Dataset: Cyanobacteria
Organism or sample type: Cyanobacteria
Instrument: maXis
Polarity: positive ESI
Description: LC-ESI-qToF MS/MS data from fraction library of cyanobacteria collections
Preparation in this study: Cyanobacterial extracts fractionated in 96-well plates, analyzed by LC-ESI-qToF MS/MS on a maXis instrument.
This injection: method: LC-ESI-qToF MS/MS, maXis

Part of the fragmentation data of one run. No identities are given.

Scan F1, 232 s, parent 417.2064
mz_array = [415.2103, 355.2226, 178.0960, 259.1313, 371.1829, 218.1284, 283.1317, 121.1006, 275.1226, 365.2726, 373.1988, 285.1486, 301.2222, 109.0685, 291.1188, 261.1380, 384.2223, 119.0843, 288.9226, 354.2942, 135.0795, 197.1338, 272.1173, 401.2521, 187.1374, 356.2350, 401.1884, 157.0880]
intensity_array = [100, 48, 34, 34, 33, 32, 30, 27, 26, 25, 25, 25, 24, 24, 24, 23, 23, 22, 21, 21, 21, 20, 20, 19, 19, 19, 19, 19]

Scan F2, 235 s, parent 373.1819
mz_array = [105.0702, 291.2129, 277.2239, 263.1971, 371.1835, 164.9158, 144.0921, 146.0999, 292.2002, 158.9669, 131.1008, 149.1369, 332.1871, 143.0751, 187.1105, 223.1469, 253.1834, 293.1394, 213.1650, 293.1635, 313.2215, 319.2268, 337.2318, 357.2108, 163.1087, 354.1669, 355.1976, 295.2250]
intensity_array = [100, 98, 82, 70, 65, 61, 58, 55, 54, 51, 48, 47, 47, 46, 46, 46, 46, 46, 45, 45, 45, 45, 45, 44, 43, 43, 43, 42]

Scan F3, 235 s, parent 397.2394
mz_array = [309.1672, 209.1147, 394.2329, 279.1585, 395.2399, 363.2525, 377.2278, 293.2101, 364.2469, 310.1780, 379.2379, 345.2400, 351.2102, 265.1734, 333.2197, 223.1315, 243.8671, 249.1498, 165.0895, 251.1001, 203.0992, 362.2800, 380.2364, 227.1272, 193.1354, 224.1418, 319.9242, 208.1418]
intensity_array = [100, 87, 23, 22, 20, 19, 17, 15, 15, 15, 12, 11, 11, 11, 11, 10, 10, 10, 10, 10, 9, 9, 9, 9, 8, 8, 8, 8]

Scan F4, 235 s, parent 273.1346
mz_array = [271.1270, 135.0798, 135.1188, 208.1246, 149.1417, 241.9967, 210.1629, 240.1303, 105.0694, 177.1505, 212.1114, 253.3179, 143.0880, 158.9618, 211.9839, 190.1495, 233.1564, 243.1280, 111.0771, 129.0623, 165.1227, 167.1107, 175.1131, 209.1517, 121.1015, 157.0929, 147.1167, 158.1098]
intensity_array = [100, 90, 49, 47, 46, 46, 45, 45, 44, 43, 43, 43, 42, 42, 42, 41, 41, 40, 39, 39, 39, 39, 39, 39, 38, 38, 37, 37]

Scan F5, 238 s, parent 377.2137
mz_array = [375.2137, 375.2593, 319.1931, 313.1776, 289.1749, 359.2222, 301.1768, 331.1884, 267.1721, 287.2004, 332.1841, 233.1198, 193.1226, 295.1709, 209.1194, 237.1257, 315.1999, 323.2074, 221.1160, 357.1965, 270.1549, 290.1838, 159.0797, 361.2398, 151.0850, 161.1020, 261.1453, 171.1195]
intensity_array = [100, 26, 24, 20, 17, 17, 15, 14, 13, 13, 13, 13, 13, 12, 12, 12, 12, 12, 12, 11, 11, 10, 10, 10, 9, 9, 9, 9]

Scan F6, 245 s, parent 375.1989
mz_array = [359.2230, 373.1992, 313.1772, 179.1414, 215.1445, 341.1721, 331.1917, 295.1715, 203.1021, 373.1632, 175.1471, 337.9740, 146.1480, 145.0625, 233.1105, 252.1758, 277.1873, 157.0506, 170.9504, 201.1250, 203.1277, 125.0581, 215.1056, 333.2147, 181.1207, 315.6669, 327.1661, 373.2626]
intensity_array = [100, 98, 74, 58, 57, 55, 53, 52, 49, 49, 46, 45, 44, 41, 38, 38, 38, 37, 37, 36, 36, 36, 36, 36, 35, 35, 35, 35]

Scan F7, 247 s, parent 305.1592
mz_array = [303.2070, 303.1648, 303.2206, 258.1361, 167.1414, 93.0723, 149.0984, 241.1520, 119.0895, 287.2265, 143.0892, 199.0607, 91.0577, 246.9816, 257.1937, 237.0591, 266.2924, 303.1304, 151.1094, 185.1037, 161.1421, 285.1815, 106.0405, 247.1192, 272.8799, 171.1033, 176.1492, 205.0722]
intensity_array = [100, 96, 80, 72, 70, 69, 63, 62, 60, 60, 59, 59, 58, 58, 57, 56, 56, 55, 54, 54, 53, 53, 52, 52, 52, 51, 51, 51]

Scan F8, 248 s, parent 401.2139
mz_array = [399.2135, 281.9520, 135.0053, 219.1110, 270.1776, 329.2206, 330.9164, 133.0629, 109.0600, 147.0827, 166.0855, 374.1830, 379.0648, 256.0363, 183.1132, 227.1270, 342.9123, 363.1096, 262.9287, 321.0390, 333.2375, 385.1719, 128.0558, 291.0266, 312.2037, 357.1123, 271.1369, 281.1506]
intensity_array = [100, 27, 25, 24, 24, 24, 24, 24, 23, 23, 23, 23, 23, 22, 22, 22, 22, 22, 21, 21, 21, 21, 21, 21, 21, 21, 20, 20]

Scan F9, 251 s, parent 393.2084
mz_array = [347.1824, 223.1305, 205.0835, 305.1699, 391.2116, 318.1809, 147.0460, 333.2039, 251.1251, 348.1878, 375.2134, 149.0591, 317.1703, 217.1144, 291.1615, 149.0223, 331.1904, 206.0872, 247.1293, 253.1425, 175.0733, 207.1067, 176.0814, 169.0381, 224.1362, 233.1526, 306.1833, 307.1745]
intensity_array = [100, 94, 65, 48, 30, 23, 19, 19, 19, 16, 16, 15, 15, 15, 14, 14, 13, 13, 12, 12, 11, 11, 10, 10, 10, 10, 9, 9]

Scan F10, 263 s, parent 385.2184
mz_array = [287.1289, 304.2206, 214.0956, 265.1409, 173.1196, 245.1523, 305.1504, 322.0743, 346.1487, 311.1992, 96.0879, 204.0789, 259.1861, 293.1268, 300.1004, 151.1119, 172.0854, 177.1253, 213.1241, 349.1990, 197.1182, 239.1075, 327.2271, 161.0992, 237.1595, 289.1817, 310.1854, 371.2441]
intensity_array = [100, 95, 92, 85, 83, 83, 82, 82, 80, 78, 77, 77, 75, 75, 75, 74, 74, 74, 74, 72, 71, 71, 71, 69, 69, 69, 69, 69]

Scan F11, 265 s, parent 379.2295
mz_array = [377.2304, 235.1298, 317.2072, 332.1883, 361.2390, 359.2231, 193.1166, 201.1271, 315.1862, 333.2018, 331.1883, 285.9767, 157.1078, 194.0913, 290.1841, 216.1476, 314.1906, 162.0580, 195.1297, 217.1407, 170.0745, 257.1587, 275.1664, 291.1898, 295.1688, 120.0591, 221.1267, 267.1116]
intensity_array = [100, 14, 12, 10, 9, 8, 8, 8, 7, 7, 7, 7, 6, 6, 6, 6, 6, 6, 6, 6, 6, 5, 5, 5, 5, 5, 5, 5]

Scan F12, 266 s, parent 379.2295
mz_array = [377.2290, 331.1899, 315.1939, 376.2202, 235.1279, 291.1964, 153.0926, 361.2335, 359.2669, 297.1881, 295.2039, 337.1325, 328.1383, 133.1089, 179.0879, 205.1577, 263.2031, 121.1255, 191.0808, 261.1909, 312.1721, 193.0473, 336.0153, 269.1888, 288.1986, 123.0452, 145.0983, 263.1515]
intensity_array = [100, 13, 11, 10, 10, 9, 8, 8, 8, 8, 7, 7, 7, 7, 7, 7, 7, 6, 6, 6, 6, 6, 6, 6, 6, 6, 6, 6]

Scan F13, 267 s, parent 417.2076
mz_array = [315.1576, 341.1750, 415.2073, 147.0432, 331.1507, 233.1153, 371.1830, 399.2050, 271.1630, 342.1784, 314.1780, 415.2641, 359.1767, 369.2146, 259.1334, 303.1617, 223.0936, 347.2604, 247.1277, 189.0835, 414.1973, 320.1913, 292.2131, 357.2154, 201.0623, 209.0098, 223.0635, 262.1229]
intensity_array = [100, 31, 26, 26, 24, 22, 22, 22, 22, 21, 20, 19, 18, 17, 17, 17, 16, 15, 15, 14, 14, 13, 12, 12, 12, 12, 12, 12]

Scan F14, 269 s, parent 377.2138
mz_array = [375.2119, 235.1316, 279.1575, 290.1884, 223.1297, 360.2262, 152.0793, 331.1909, 332.1900, 359.2179, 375.2485, 172.1521, 341.2271, 166.0935, 231.1430, 129.0714, 163.0781, 217.1261, 357.2032, 183.0704, 278.1590, 344.2261, 267.1508, 137.0760, 289.1729, 161.0563, 133.0677, 282.0761]
intensity_array = [100, 37, 34, 33, 27, 27, 25, 24, 21, 20, 20, 17, 16, 16, 16, 16, 16, 16, 16, 15, 15, 15, 14, 14, 14, 14, 13, 13]

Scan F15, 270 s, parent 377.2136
mz_array = [375.2136, 235.1316, 290.1870, 360.2255, 279.1563, 359.2185, 236.1391, 333.2044, 321.0288, 162.9740, 332.1904, 301.1763, 343.2272, 361.2279, 315.1974, 252.0147, 339.2209, 329.1671, 219.1043, 165.9473, 296.6732, 93.0706, 289.1852, 149.0937, 161.1319, 291.1976, 285.1889, 157.0830]
intensity_array = [100, 25, 22, 15, 12, 12, 11, 11, 11, 9, 9, 9, 9, 8, 8, 7, 7, 7, 7, 6, 6, 6, 6, 6, 6, 6, 6, 6]

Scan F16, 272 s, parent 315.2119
mz_array = [313.2085, 235.1666, 269.1390, 250.1578, 228.0492, 163.0783, 195.1439, 252.1792, 189.0399, 248.9690, 252.9066, 313.1755, 281.2414, 201.1303, 249.1229, 278.2290, 216.0310, 235.1361, 303.1425, 175.0129, 285.0557, 266.9136, 277.1479, 300.2043, 165.1255, 272.9594, 121.0995, 209.1310]
intensity_array = [100, 44, 34, 33, 33, 32, 31, 31, 30, 30, 30, 30, 29, 28, 28, 28, 27, 27, 25, 25, 24, 24, 24, 24, 23, 23, 22, 22]

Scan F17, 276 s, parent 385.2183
mz_array = [383.2687, 365.2571, 257.1519, 368.2776, 152.1213, 201.1579, 237.1447, 154.9870, 181.0882, 266.1395, 321.1208, 326.9062, 139.1104, 331.1458, 349.2206, 123.1180, 149.0977, 221.1175, 226.1740, 291.1860, 355.1891, 157.0976, 222.1159, 244.0967, 317.1354, 383.2203, 259.1312, 292.2227]
intensity_array = [100, 80, 79, 77, 76, 76, 74, 73, 71, 71, 71, 71, 70, 70, 70, 68, 67, 67, 67, 67, 67, 65, 65, 65, 65, 65, 64, 64]

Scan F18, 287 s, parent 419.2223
mz_array = [417.2232, 219.0994, 385.2375, 387.2171, 369.1979, 220.1069, 325.2173, 317.1743, 275.1280, 235.0951, 373.2036, 282.9057, 245.1173, 371.1868, 207.1010, 359.2183, 386.2334, 401.2292, 339.1934, 217.1086, 333.1726, 248.1320, 301.1783, 149.0265, 276.0884, 244.1458, 238.9845, 326.1805]
intensity_array = [100, 71, 58, 47, 39, 31, 29, 26, 23, 22, 21, 21, 19, 19, 18, 18, 18, 17, 17, 16, 16, 15, 14, 13, 13, 13, 13, 13]

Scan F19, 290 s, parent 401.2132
mz_array = [355.1905, 399.2080, 383.2205, 167.0668, 325.2162, 259.1302, 303.1551, 356.1894, 260.1273, 369.2095, 296.2925, 235.1296, 317.2031, 269.1504, 384.2258, 346.2189, 231.1307, 319.2267, 209.0816, 186.1339, 297.3114, 178.0956, 249.1476, 329.1920, 298.9430, 327.1941, 371.2056, 381.6501]
intensity_array = [100, 80, 44, 41, 41, 36, 35, 35, 27, 25, 25, 24, 24, 22, 22, 22, 20, 20, 19, 19, 19, 18, 18, 18, 18, 18, 18, 18]

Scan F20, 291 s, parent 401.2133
mz_array = [355.1885, 399.2134, 383.2184, 145.1006, 356.1976, 384.2199, 343.2236, 357.1987, 269.1537, 275.1165, 399.3578, 241.1178, 219.0950, 360.2783, 199.1167, 221.0258, 178.0932, 281.1471, 337.1908, 385.2324, 175.1151, 314.1858, 345.7077, 194.0966, 227.1388, 232.0360, 324.2561, 361.7871]
intensity_array = [100, 70, 31, 29, 28, 28, 26, 22, 21, 21, 20, 20, 19, 17, 16, 16, 16, 15, 15, 15, 15, 15, 15, 15, 15, 15, 14, 14]

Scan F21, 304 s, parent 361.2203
mz_array = [359.2192, 313.1767, 332.6561, 227.1466, 213.0656, 231.1454, 344.0110, 204.9351, 346.2405, 219.1435, 189.1341, 255.1769, 129.0824, 183.0861, 283.2083, 158.9700, 167.1154, 197.1344, 213.1091, 255.0593, 269.1805, 189.0939, 192.1439, 173.0982, 279.1683, 315.1931, 325.1704, 343.2298]
intensity_array = [100, 6, 6, 6, 6, 5, 5, 5, 5, 5, 5, 5, 5, 5, 5, 4, 4, 4, 4, 4, 4, 4, 4, 4, 4, 4, 4, 4]

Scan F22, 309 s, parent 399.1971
mz_array = [269.1447, 383.2220, 193.0167, 187.0934, 234.1172, 315.1997, 201.1240, 362.2415, 316.1792, 341.1932, 205.0806, 219.1018, 187.1124, 111.0790, 204.0985, 342.1865, 356.1838, 111.0454, 177.0482, 233.1134, 260.9862, 277.1702, 315.1502, 319.1374, 327.1510, 167.0718, 227.0988, 270.9598]
intensity_array = [100, 80, 74, 72, 71, 69, 65, 65, 63, 63, 61, 61, 60, 59, 59, 59, 59, 57, 57, 57, 57, 57, 57, 57, 57, 56, 56, 56]

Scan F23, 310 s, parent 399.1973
mz_array = [234.1273, 109.0992, 237.1474, 246.1903, 183.1560, 279.1680, 335.2379, 267.1346, 317.1420, 170.9785, 385.2383, 150.0711, 273.1719, 93.0664, 303.1168, 382.2091, 239.9507, 149.0537, 219.0987, 225.0587, 381.2137, 161.0962, 161.1320, 344.2286, 229.1314, 383.2253, 171.1242, 304.0045]
intensity_array = [100, 89, 83, 82, 72, 72, 71, 69, 67, 65, 64, 62, 62, 61, 61, 61, 58, 57, 57, 57, 57, 56, 56, 56, 54, 54, 53, 53]

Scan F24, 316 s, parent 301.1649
mz_array = [299.1609, 257.1541, 285.1837, 133.1012, 193.0444, 252.1026, 279.1651, 159.1174, 203.1500, 239.0610, 260.1767, 173.0971, 237.9269, 290.1674, 115.0787, 143.0914, 219.2099, 213.1616, 179.1012, 262.1515, 265.1762, 297.2110, 167.1053, 220.9400, 241.1549, 299.2491, 299.2903, 138.1240]
intensity_array = [100, 31, 29, 27, 24, 24, 24, 22, 22, 22, 22, 22, 21, 21, 21, 20, 20, 19, 18, 18, 18, 18, 18, 18, 18, 18, 18, 18]

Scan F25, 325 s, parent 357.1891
mz_array = [155.1030, 355.1946, 278.2188, 153.0485, 165.1331, 312.1937, 149.0616, 313.1769, 355.1631, 135.0749, 159.1175, 171.1118, 309.0020, 165.0944, 191.1003, 272.1312, 288.9175, 110.9744, 165.1586, 220.9318, 187.0775, 291.1935, 141.0895, 171.0520, 185.1010, 274.9191, 288.1417, 294.1727]
intensity_array = [100, 68, 62, 59, 59, 58, 57, 57, 55, 54, 54, 54, 54, 52, 52, 52, 52, 51, 51, 51, 49, 49, 48, 48, 48, 48, 48, 48]

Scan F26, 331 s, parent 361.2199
mz_array = [359.2204, 226.9503, 299.1994, 215.1033, 343.2269, 143.0845, 245.1805, 145.0656, 168.9397, 219.1101, 162.1037, 130.0818, 228.1572, 153.0927, 239.1488, 250.0816, 109.0996, 198.1409, 215.1862, 275.1345, 133.1136, 201.1301, 245.1212, 319.2376, 209.1163, 298.1798, 313.1841, 325.2107]
intensity_array = [100, 29, 28, 26, 26, 23, 22, 22, 22, 22, 21, 21, 21, 20, 20, 20, 19, 19, 19, 19, 19, 19, 19, 19, 18, 18, 18, 18]

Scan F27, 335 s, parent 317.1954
mz_array = [315.2243, 315.1526, 162.0985, 179.9707, 229.1220, 295.1359, 238.1913, 301.2254, 231.1338, 129.0668, 257.1587, 191.1022, 252.0619, 315.1068, 247.1257, 315.2772, 189.1600, 203.1077, 235.1694, 271.1667, 91.0559, 131.0482, 162.9002, 233.1169, 308.7045, 193.0945, 161.1422, 173.1293]
intensity_array = [100, 23, 12, 10, 10, 9, 9, 8, 8, 8, 8, 8, 8, 8, 7, 7, 7, 7, 7, 7, 7, 7, 7, 7, 7, 7, 7, 7]

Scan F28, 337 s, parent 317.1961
mz_array = [315.2256, 315.1498, 315.1072, 172.9806, 165.1251, 121.0992, 145.0982, 247.1754, 297.1047, 310.1149, 248.1275, 227.1779, 173.0984, 199.0634, 208.1243, 249.1443, 171.0022, 95.0507, 154.0914, 195.0850, 204.1071, 139.9192, 187.0635, 281.2407, 129.0689, 184.1218, 259.1698, 120.0917]
intensity_array = [100, 15, 14, 11, 10, 9, 9, 9, 9, 9, 9, 8, 8, 8, 8, 8, 8, 7, 7, 7, 7, 7, 7, 7, 7, 7, 7, 7]

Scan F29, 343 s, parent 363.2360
mz_array = [361.2356, 297.1885, 182.0994, 247.1693, 361.2722, 119.0862, 189.1298, 203.0225, 125.0624, 178.0932, 344.2294, 318.1111, 239.1596, 257.1872, 161.1218, 236.0581, 323.1985, 131.0849, 307.1676, 283.0526, 306.2405, 305.2348, 95.0857, 191.1413, 213.0136, 159.0771, 177.1675, 317.2207]
intensity_array = [100, 27, 18, 17, 17, 17, 17, 16, 16, 16, 16, 15, 15, 15, 15, 15, 15, 14, 14, 14, 14, 13, 13, 13, 13, 12, 12, 12]

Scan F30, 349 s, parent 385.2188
mz_array = [383.2178, 317.2060, 306.1812, 319.2194, 215.0983, 93.0454, 307.1326, 123.0827, 135.1163, 161.1344, 307.2372, 383.2796, 175.0809, 301.2112, 352.1428, 327.2259, 220.0151, 377.0487, 295.0500, 354.7094, 125.0957, 318.2110, 183.8573, 216.1416, 254.1831, 119.0862, 185.0926, 295.1731]
intensity_array = [100, 28, 15, 13, 12, 11, 11, 11, 10, 10, 10, 10, 10, 10, 9, 9, 9, 9, 9, 9, 9, 9, 8, 8, 8, 8, 8, 8]

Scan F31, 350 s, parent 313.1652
mz_array = [265.1810, 231.1716, 311.1699, 183.0691, 311.1971, 147.1225, 214.1771, 259.0322, 167.1157, 232.9588, 179.0214, 248.1779, 149.1294, 240.1024, 266.1881, 287.1355, 203.1757, 135.1141, 161.1320, 185.1306, 231.1942, 267.1733, 221.1177, 298.1865, 145.1007, 187.0773, 248.9623, 277.2168]
intensity_array = [100, 82, 78, 72, 64, 58, 56, 55, 55, 52, 50, 50, 49, 45, 45, 43, 42, 41, 41, 41, 41, 41, 40, 40, 39, 39, 39, 39]

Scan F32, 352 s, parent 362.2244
mz_array = [317.2108, 94.0252, 99.0819, 191.1056, 263.1805, 131.0869, 113.1145, 159.1205, 189.1325, 107.0471, 177.0748, 185.1279, 249.1758, 359.2235, 180.8822, 267.0854, 183.0325, 153.0901, 201.1044, 224.0870, 285.1357, 192.1497, 197.0441, 336.2160, 341.9660, 155.0937, 181.0964, 133.0814]
intensity_array = [100, 72, 70, 68, 68, 67, 65, 65, 65, 63, 62, 62, 62, 62, 60, 60, 58, 56, 56, 56, 56, 55, 55, 55, 55, 54, 54, 53]

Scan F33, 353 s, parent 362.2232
mz_array = [360.2221, 359.2162, 161.0966, 237.1757, 341.2084, 148.0911, 139.1153, 266.1399, 270.2890, 345.1903, 158.1072, 315.1925, 131.0824, 281.0974, 342.2112, 105.0711, 205.1264, 249.1351, 299.1866, 321.1748, 233.1958, 158.9567, 201.1286, 240.1796, 286.3234, 313.2211, 143.1106, 187.0855]
intensity_array = [100, 64, 32, 26, 26, 23, 22, 21, 21, 21, 21, 21, 20, 20, 19, 19, 19, 19, 19, 19, 19, 18, 18, 18, 18, 18, 17, 17]

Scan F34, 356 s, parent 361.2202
mz_array = [359.2174, 225.1458, 299.1952, 117.0664, 157.1003, 224.1406, 330.2489, 342.2169, 212.1576, 317.1711, 343.2221, 149.1002, 160.1280, 201.1270, 209.1535, 305.2452, 161.1319, 217.1581, 228.9573, 303.1972, 295.1664, 122.0978, 137.0577, 250.0845, 275.1530, 115.0681, 129.0509, 159.1147]
intensity_array = [100, 16, 15, 14, 11, 10, 10, 10, 10, 10, 10, 9, 9, 9, 9, 9, 9, 9, 9, 9, 9, 9, 9, 9, 9, 9, 9, 9]

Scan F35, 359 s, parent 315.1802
mz_array = [313.1782, 313.2146, 313.2527, 266.1496, 232.0453, 256.3167, 116.9652, 251.1999, 165.1610, 233.1471, 191.1469, 153.0926, 201.1214, 271.9208, 274.1833, 297.3176, 74.0243, 178.1119, 245.9256, 116.0565, 313.3032, 189.0915, 200.0785, 113.0595, 164.9232, 185.1333, 253.1752, 277.1109]
intensity_array = [100, 66, 34, 29, 28, 28, 25, 25, 24, 24, 24, 23, 23, 23, 23, 23, 22, 22, 22, 21, 21, 21, 21, 20, 20, 20, 20, 20]

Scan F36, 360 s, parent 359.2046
mz_array = [357.2049, 155.1071, 299.2013, 223.1526, 301.1442, 200.1518, 209.1364, 357.1700, 272.1704, 227.1392, 107.0863, 129.0533, 296.1179, 145.0939, 293.0948, 217.1202, 201.1215, 211.1415, 288.9224, 312.6931, 315.1913, 151.1144, 175.1127, 205.0923, 158.9672, 185.0955, 193.1277, 206.0939]
intensity_array = [100, 56, 55, 50, 50, 42, 40, 40, 39, 36, 35, 34, 34, 34, 32, 32, 31, 31, 31, 31, 31, 30, 30, 30, 30, 30, 30, 30]

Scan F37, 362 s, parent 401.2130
mz_array = [301.1712, 347.2566, 147.1215, 169.1001, 275.1235, 220.1127, 299.1555, 219.0943, 273.1077, 295.1964, 267.2092, 327.1515, 345.1931, 177.1279, 162.0149, 279.1755, 384.2127, 398.7064, 173.0960, 340.2093, 372.8832, 109.0642, 147.0708, 359.2068, 156.0395, 259.1636, 288.1583, 175.1496]
intensity_array = [100, 90, 77, 77, 77, 71, 70, 68, 68, 66, 65, 65, 64, 62, 61, 61, 61, 61, 58, 58, 58, 57, 57, 57, 56, 56, 56, 55]

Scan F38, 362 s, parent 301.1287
mz_array = [299.1934, 299.1618, 236.9796, 286.2830, 129.0736, 208.9436, 185.0061, 198.8671, 255.2156, 207.0321, 233.8466, 178.0801, 272.9392, 245.0775]
intensity_array = [100, 80, 73, 68, 52, 49, 48, 47, 45, 42, 40, 39, 38, 37]

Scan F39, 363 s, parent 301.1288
mz_array = [245.0752, 299.1998, 133.0700, 240.2383, 179.0269, 220.1512, 175.0549, 219.1366, 281.2544, 299.1670, 216.1419, 144.0957, 183.1324, 258.2578, 191.1030, 204.9812, 216.1097, 285.1865, 135.1119, 175.0865, 198.1942, 203.1390, 213.1271, 215.1161, 255.1108, 257.1876, 298.1833, 162.9765]
intensity_array = [100, 36, 28, 27, 26, 24, 24, 24, 23, 23, 22, 22, 22, 22, 21, 21, 21, 21, 21, 21, 21, 21, 21, 21, 21, 21, 21, 20]

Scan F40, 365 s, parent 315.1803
mz_array = [313.2074, 91.0527, 313.1734, 187.0936, 225.0563, 261.1055, 185.1631, 139.0754, 232.9588, 149.0954, 173.0907, 175.1100, 215.1685, 260.0999, 261.1312, 126.0660, 147.1166, 178.0907, 135.1164, 175.1522, 195.0963, 231.0914, 275.1630, 295.1015, 255.9632, 131.0892, 297.1358, 297.1873]
intensity_array = [100, 94, 81, 72, 71, 67, 65, 61, 61, 59, 58, 58, 58, 58, 58, 57, 57, 55, 53, 52, 51, 51, 51, 51, 48, 47, 47, 47]

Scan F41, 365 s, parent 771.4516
mz_array = [685.3829, 750.7593, 257.0820, 177.0855, 226.9565, 303.1419, 769.3807, 315.1895, 521.2534, 300.9697, 517.2173, 646.3370, 419.1939, 260.9254, 384.2399, 315.0694, 463.2028, 176.0304, 199.0972, 423.0657, 479.2256, 501.2477, 352.1654, 402.2410, 557.2030, 706.8425, 767.5345, 231.0581]
intensity_array = [100, 68, 66, 62, 60, 60, 60, 59, 57, 56, 55, 55, 54, 52, 52, 51, 51, 50, 50, 50, 50, 50, 49, 49, 49, 49, 49, 48]

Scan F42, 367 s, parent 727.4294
mz_array = [417.2228, 419.1803, 420.1795, 348.0134, 391.2073, 413.2696, 290.1142, 333.2049, 514.9025, 414.2683, 155.0168, 338.1566, 421.2466, 181.1293, 511.2825, 544.0152, 291.2305, 313.1188, 358.2190, 413.2012, 384.2242, 403.2613, 657.8937, 252.8745, 591.1967, 684.8514, 723.5434, 334.2156]
intensity_array = [100, 90, 61, 42, 39, 38, 37, 36, 36, 35, 34, 34, 34, 33, 33, 33, 32, 32, 30, 30, 30, 30, 30, 29, 29, 29, 29, 28]

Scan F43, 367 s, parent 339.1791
mz_array = [301.1413, 273.1897, 337.2360, 337.1097, 274.1833, 291.1922, 283.0995, 300.1140, 265.2444, 151.1241, 195.1351, 215.1743, 194.0385, 319.2243, 110.0662, 192.1497, 148.0498, 175.1074, 257.1873, 289.1963, 133.1043, 223.1376, 119.9173, 292.1945, 265.1602, 337.1984, 315.1611, 165.0868]
intensity_array = [100, 55, 53, 51, 49, 42, 40, 40, 38, 37, 37, 37, 35, 35, 34, 33, 31, 30, 30, 30, 29, 29, 28, 28, 27, 27, 27, 26]

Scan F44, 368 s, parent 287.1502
mz_array = [243.1361, 285.3305, 127.1117, 201.0960, 222.1398, 267.1180, 202.9006, 106.0651, 207.1580, 285.2811, 145.0959, 146.1194, 115.0510, 183.0702, 101.0629, 158.9642, 215.0517, 154.0051, 227.1469, 242.0832, 155.1408, 229.1413, 267.2090, 144.1027, 166.0882, 260.2475, 113.0595, 284.7528]
intensity_array = [100, 70, 69, 66, 60, 58, 56, 55, 55, 55, 54, 54, 53, 53, 51, 51, 51, 48, 48, 48, 46, 46, 46, 45, 45, 45, 44, 44]

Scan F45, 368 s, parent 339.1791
mz_array = [301.1452, 319.2279, 123.0784, 273.1840, 212.1721, 294.0904, 201.1299, 152.0650, 215.1597, 205.1207, 291.1286, 295.2348, 167.1054, 195.0601, 279.8874, 302.1447, 231.1790, 274.1833, 139.1106, 105.0672, 321.2424, 215.1889, 337.1034, 195.1546, 292.2026, 93.0704, 155.0862, 157.1028]
intensity_array = [100, 93, 90, 70, 66, 63, 60, 59, 58, 57, 57, 57, 55, 55, 53, 53, 52, 52, 51, 49, 49, 48, 47, 46, 46, 45, 45, 45]

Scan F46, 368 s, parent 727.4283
mz_array = [417.2231, 401.2316, 167.0676, 222.1221, 589.2386, 723.4980, 333.2029, 415.2773, 359.2244, 487.2753, 247.8832, 301.1423, 413.2648, 235.0929, 418.2221, 532.0684, 352.0346, 414.1970, 419.2336, 421.2427, 254.9421, 615.1876, 230.1061, 340.9767, 415.2452, 179.1333, 247.2099, 706.4778]
intensity_array = [100, 97, 69, 60, 60, 60, 59, 59, 55, 52, 51, 51, 51, 50, 50, 50, 47, 47, 47, 47, 45, 45, 44, 44, 44, 43, 43, 43]

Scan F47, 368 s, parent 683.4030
mz_array = [359.2189, 377.2284, 373.1905, 333.2203, 349.1802, 358.2077, 113.0553, 390.2592, 206.1281, 319.2160, 441.1557, 475.3037, 401.2256, 557.2921, 291.1184, 483.2770, 303.1973, 348.9571, 662.4395, 321.2032, 465.3382, 502.8708, 166.0805, 209.1075, 280.9772, 329.2352, 331.1939, 375.2387]
intensity_array = [100, 53, 52, 50, 50, 48, 46, 46, 46, 44, 41, 41, 39, 39, 39, 37, 36, 36, 35, 34, 34, 34, 33, 33, 33, 33, 33, 33]

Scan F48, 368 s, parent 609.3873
mz_array = [333.2023, 301.1418, 287.1596, 288.1644, 334.2037, 316.1973, 335.2111, 315.1959, 206.1264, 173.0959, 302.1466, 285.1593, 93.0896, 246.1606, 304.1698, 337.1655, 275.1763, 451.3294, 156.0916, 187.1071, 568.3401, 356.1053, 133.0997, 261.1482, 307.0665, 161.1168, 201.9548, 195.0934]
intensity_array = [100, 77, 55, 21, 21, 15, 12, 11, 10, 8, 8, 7, 6, 6, 6, 6, 6, 6, 6, 6, 6, 5, 5, 5, 5, 5, 5, 5]

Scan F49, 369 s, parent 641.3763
mz_array = [333.2047, 287.1596, 639.4057, 334.2062, 315.1938, 288.1644, 261.1465, 331.1855, 303.1549, 332.1933, 363.2505, 206.1266, 316.1995, 277.1738, 335.2108, 389.2744, 259.1689, 177.1146, 516.3375, 291.1795, 342.9162, 275.1519, 237.1480, 329.2136, 593.1339, 199.1112, 263.1386, 213.1071]
intensity_array = [100, 96, 54, 30, 21, 20, 19, 16, 15, 13, 11, 8, 8, 8, 8, 7, 6, 6, 6, 5, 5, 5, 5, 5, 5, 5, 5, 5]

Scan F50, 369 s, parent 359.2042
mz_array = [357.2029, 301.1411, 131.0708, 277.2133, 239.1010, 163.0804, 291.1351, 189.0941, 218.1033, 343.2592, 191.1081, 292.9990, 295.1696, 281.0870, 302.1431, 181.1176, 199.1082, 227.1478, 349.1799, 109.0994, 150.0981, 309.1342, 321.2457, 356.1801, 175.1467, 260.1382, 303.3044, 319.2299]
intensity_array = [100, 78, 58, 51, 50, 49, 48, 47, 45, 45, 44, 42, 42, 40, 40, 38, 37, 37, 37, 36, 36, 36, 36, 36, 35, 35, 35, 35]

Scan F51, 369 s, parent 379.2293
mz_array = [301.1406, 191.1031, 291.1557, 377.2256, 249.1442, 361.2361, 317.2098, 233.1499, 302.1396, 221.1530, 265.1405, 95.0837, 349.1687, 377.1613, 233.0192, 234.1602, 251.1618, 189.0475, 192.9725, 207.1349, 93.0684, 133.0904, 191.1302, 205.1148, 223.1325, 244.1310, 220.9902, 140.9852]
intensity_array = [100, 75, 40, 35, 24, 22, 16, 15, 15, 14, 13, 12, 12, 12, 11, 11, 11, 11, 11, 11, 10, 10, 10, 10, 10, 10, 10, 10]
